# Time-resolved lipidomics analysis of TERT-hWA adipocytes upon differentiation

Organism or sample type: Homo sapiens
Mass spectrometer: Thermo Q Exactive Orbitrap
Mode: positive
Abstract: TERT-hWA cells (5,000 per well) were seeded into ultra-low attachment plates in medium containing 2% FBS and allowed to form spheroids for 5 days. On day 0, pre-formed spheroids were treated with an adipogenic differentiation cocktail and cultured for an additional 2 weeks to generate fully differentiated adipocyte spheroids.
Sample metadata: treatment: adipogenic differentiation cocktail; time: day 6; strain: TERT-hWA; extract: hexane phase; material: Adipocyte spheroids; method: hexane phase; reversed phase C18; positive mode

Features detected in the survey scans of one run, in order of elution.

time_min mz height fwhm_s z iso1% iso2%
17.72 923.7116 8.5e4 24 1 65 -
17.72 251.1635 6.4e4 461 - - -
17.72 799.6225 5.9e4 11 - - -
17.72 266.1966 4.5e4 37 - - -
17.72 420.9686 3.8e4 51 - - -
17.72 371.8851 3.6e4 32 - - -
17.76 684.8039 7.7e4 610 - - -
17.76 368.8719 4.3e4 21 - - -
17.76 674.7759 3.8e4 21 - - -
17.81 752.6778 1.2e5 19 1 54 -
17.81 757.6333 1.0e5 16 - - -
17.81 350.9875 8.7e4 290 - - -
17.81 285.1313 4.3e4 64 - - -
17.81 456.2307 4.0e4 35 - - -
17.81 332.8403 3.9e4 27 - - -
17.85 985.7478 1.0e5 11 - - -
17.85 563.8221 5.5e4 437 - - -
17.85 408.9180 5.0e4 445 - - -
17.85 295.1519 4.1e4 24 - - -
17.90 830.7232 9.6e4 46 - - -
17.90 835.6801 8.2e4 19 - - -
17.90 923.7865 7.1e4 11 - - -
17.90 285.2427 4.0e4 13 - - -
17.90 327.1418 3.7e4 19 - - -
17.94 332.9160 4.6e4 21 - - -
17.94 787.8424 3.8e4 16 - - -
17.94 293.2098 3.6e4 11 - - -
17.98 876.7049 6.0e4 11 - - -
17.98 606.7878 5.2e4 300 - - -
18.03 286.2016 4.5e4 19 - - -
18.08 831.7261 6.0e4 32 - - -
18.08 944.7680 5.8e4 27 - - -
18.08 285.2982 4.7e4 19 - - -
18.08 460.3063 4.6e4 38 - - -
18.12 860.7721 2.6e5 16 1 63 -
18.12 547.4723 2.2e5 14 - - -
18.12 881.6346 1.2e5 14 - - -
18.12 959.6509 7.7e4 11 - - -
18.12 470.2464 5.5e4 83 - - -
18.12 332.9994 5.5e4 118 - - -
18.12 563.3704 5.4e4 32 - - -
18.12 888.7653 4.9e4 27 - - -
18.17 736.5437 5.9e4 33 - - -
18.17 303.2896 5.6e4 40 - - -
18.21 987.6830 1.2e5 19 - - -
18.21 521.4568 7.9e4 14 - - -
18.21 964.7862 5.7e4 38 - - -
18.21 861.6945 5.6e4 41 - - -
18.21 615.4877 5.2e4 97 - - -
18.21 356.3888 4.9e4 33 - - -
18.21 646.4585 4.7e4 11 - - -
18.21 400.2977 4.5e4 57 - - -
18.26 862.7847 1.9e5 22 1 73 -
18.26 856.7393 1.2e5 27 1 66 -
18.26 283.2263 6.2e4 126 - - -
18.26 886.7691 5.9e4 159 - - -
18.30 1187.9405 8.1e4 16 - - -
18.30 928.8325 5.7e4 16 - - -
18.30 666.6871 4.4e4 27 - - -
18.35 422.3268 8.5e4 207 - - -
18.35 420.9685 5.0e4 22 - - -
18.39 276.8787 6.9e4 505 - - -
18.39 868.6761 5.9e4 14 - - -
18.39 429.3195 5.5e4 279 - - -
18.39 293.1734 5.2e4 46 - - -
18.44 740.6772 2.1e5 16 1 50 -
18.44 745.6325 1.1e5 16 - - -
18.44 268.1756 5.3e4 33 - - -
18.44 557.4456 5.2e4 38 - - -
18.44 514.8763 4.6e4 32 - - -
18.44 289.1413 4.4e4 44 - - -
18.44 674.7749 4.2e4 30 - - -
18.44 389.3461 3.8e4 22 - - -
18.49 682.8071 1.1e5 1173 - - -
18.49 882.7551 9.6e4 38 1 62 -
18.49 332.3315 5.4e4 250 - - -
18.49 900.7978 4.8e4 30 - - -
18.49 253.1423 4.6e4 33 - - -
18.49 777.8139 4.5e4 16 - - -
18.49 308.2071 4.3e4 30 - - -
18.53 887.7118 6.6e4 19 - - -
18.53 313.1622 6.5e4 359 - - -
18.53 906.8272 6.0e4 252 - - -
18.53 560.5216 5.6e4 41 - - -
18.53 949.8051 5.4e4 11 - - -
18.53 283.1517 4.2e4 19 - - -
18.58 272.2224 4.8e4 30 - - -
18.62 760.8231 1.5e5 964 - - -
18.62 378.9007 8.2e4 943 - - -
18.62 415.2727 6.9e4 46 - - -
18.67 563.3700 4.3e4 19 - - -
18.71 987.6844 1.8e5 13 1 57 -
18.71 1003.6590 1.1e5 11 - - -
18.71 828.8106 1.1e5 435 - - -
18.71 719.8549 6.9e4 402 - - -
18.71 908.7716 6.3e4 14 - - -
18.71 285.1312 4.6e4 46 - - -
18.71 359.8592 4.5e4 22 - - -
18.76 553.4601 1.9e5 43 1 48 -
18.76 384.2080 7.4e4 499 - - -
